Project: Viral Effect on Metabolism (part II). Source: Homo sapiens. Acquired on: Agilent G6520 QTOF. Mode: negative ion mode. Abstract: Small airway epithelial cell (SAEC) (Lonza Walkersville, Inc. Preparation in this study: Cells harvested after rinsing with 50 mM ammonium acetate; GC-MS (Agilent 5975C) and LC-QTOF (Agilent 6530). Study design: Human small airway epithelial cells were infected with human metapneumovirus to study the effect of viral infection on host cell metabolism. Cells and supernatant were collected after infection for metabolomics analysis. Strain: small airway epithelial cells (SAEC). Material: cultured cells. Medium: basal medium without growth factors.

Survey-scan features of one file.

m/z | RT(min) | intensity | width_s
117.000 | 26.79 | 1.8e3 | 70
359.203 | 26.79 | 1.7e3 | 24
195.037 | 26.79 | 1.6e3 | 25
254.145 | 26.79 | 1.3e3 | 13
287.223 | 26.81 | 2.6e3 | 25
625.395 | 26.81 | 2.4e3 | 73
436.282 | 26.81 | 2.2e3 | 50
511.289 | 26.81 | 2.1e3 | 21
392.243 | 26.81 | 1.9e3 | 43
601.350 | 26.81 | 1.8e3 | 16
775.433 | 26.81 | 1.6e3 | 26
495.292 | 26.81 | 1.5e3 | 16
548.294 | 26.81 | 1.4e3 | 56
425.284 | 26.81 | 1.3e3 | 16
377.195 | 26.81 | 1.3e3 | 7
391.250 | 26.82 | 4.0e3 | 66
254.023 | 26.82 | 2.6e3 | 141
262.078 | 26.82 | 2.4e3 | 28
420.262 | 26.82 | 1.9e3 | 28
286.100 | 26.82 | 1.9e3 | 57
601.357 | 26.82 | 1.8e3 | 21
757.431 | 26.82 | 1.7e3 | 55
663.350 | 26.82 | 1.6e3 | 28
299.220 | 26.82 | 1.3e3 | 14
583.346 | 26.84 | 3.6e3 | 26
364.239 | 26.84 | 3.5e3 | 46
475.302 | 26.84 | 3.5e3 | 105
301.236 | 26.84 | 2.6e3 | 38
232.179 | 26.84 | 2.3e3 | 36
462.290 | 26.84 | 2.3e3 | 28
404.234 | 26.84 | 2.3e3 | 100
415.280 | 26.84 | 2.2e3 | 17
451.309 | 26.84 | 1.9e3 | 15
389.266 | 26.84 | 1.8e3 | 29
236.179 | 26.84 | 1.6e3 | 17
617.365 | 26.84 | 1.6e3 | 36
621.353 | 26.84 | 1.5e3 | 16
375.189 | 26.84 | 1.4e3 | 14
438.967 | 26.84 | 1.4e3 | 10
429.261 | 26.84 | 1.3e3 | 18
540.308 | 26.84 | 1.3e3 | 39
347.212 | 26.86 | 3.2e3 | 76
180.994 | 26.86 | 2.9e3 | 93
565.323 | 26.86 | 2.8e3 | 56
286.049 | 26.86 | 2.7e3 | 125
460.306 | 26.86 | 2.6e3 | 81
566.314 | 26.86 | 2.0e3 | 37
515.289 | 26.86 | 1.9e3 | 16
538.327 | 26.86 | 1.8e3 | 34
584.337 | 26.86 | 1.8e3 | 27
501.274 | 26.86 | 1.6e3 | 28
537.330 | 26.86 | 1.5e3 | 28
571.250 | 26.86 | 1.5e3 | 10
618.352 | 26.86 | 1.3e3 | 19
477.327 | 26.87 | 3.3e3 | 21
489.290 | 26.87 | 3.1e3 | 42
491.298 | 26.87 | 1.9e3 | 17
178.986 | 26.87 | 1.9e3 | 140
278.155 | 26.87 | 1.7e3 | 33
272.034 | 26.87 | 1.6e3 | 82
485.270 | 26.87 | 1.6e3 | 22
513.286 | 26.87 | 1.5e3 | 30
263.040 | 26.87 | 1.5e3 | 7
294.981 | 26.87 | 1.4e3 | 21
304.172 | 26.89 | 3.2e3 | 77
592.333 | 26.89 | 3.1e3 | 69
487.284 | 26.89 | 3.1e3 | 60
419.272 | 26.89 | 2.8e3 | 23
635.363 | 26.89 | 2.3e3 | 62
497.283 | 26.89 | 1.9e3 | 33
699.427 | 26.89 | 1.8e3 | 33
478.316 | 26.89 | 1.7e3 | 22
471.276 | 26.89 | 1.5e3 | 21
539.312 | 26.89 | 1.5e3 | 35
221.030 | 26.89 | 1.5e3 | 15
303.223 | 26.89 | 1.4e3 | 20
217.103 | 26.89 | 1.4e3 | 51
665.344 | 26.89 | 1.3e3 | 22
273.240 | 26.89 | 1.3e3 | 33
633.385 | 26.89 | 1.2e3 | 31
583.343 | 26.91 | 3.7e3 | 39
755.457 | 26.91 | 3.4e3 | 110
474.281 | 26.91 | 2.5e3 | 48
499.280 | 26.91 | 2.4e3 | 38
600.378 | 26.91 | 2.4e3 | 49
446.275 | 26.91 | 2.2e3 | 37
495.285 | 26.91 | 1.8e3 | 36
650.416 | 26.91 | 1.8e3 | 36
637.355 | 26.91 | 1.6e3 | 51
431.271 | 26.91 | 1.6e3 | 24
429.265 | 26.91 | 1.6e3 | 53
273.030 | 26.91 | 1.3e3 | 25
590.345 | 26.91 | 1.3e3 | 27
589.358 | 26.91 | 1.2e3 | 31
445.290 | 26.92 | 2.7e3 | 34
409.279 | 26.92 | 2.5e3 | 31
307.159 | 26.92 | 2.1e3 | 11
488.295 | 26.92 | 1.9e3 | 12
235.048 | 26.92 | 1.7e3 | 18
263.108 | 26.92 | 1.4e3 | 9
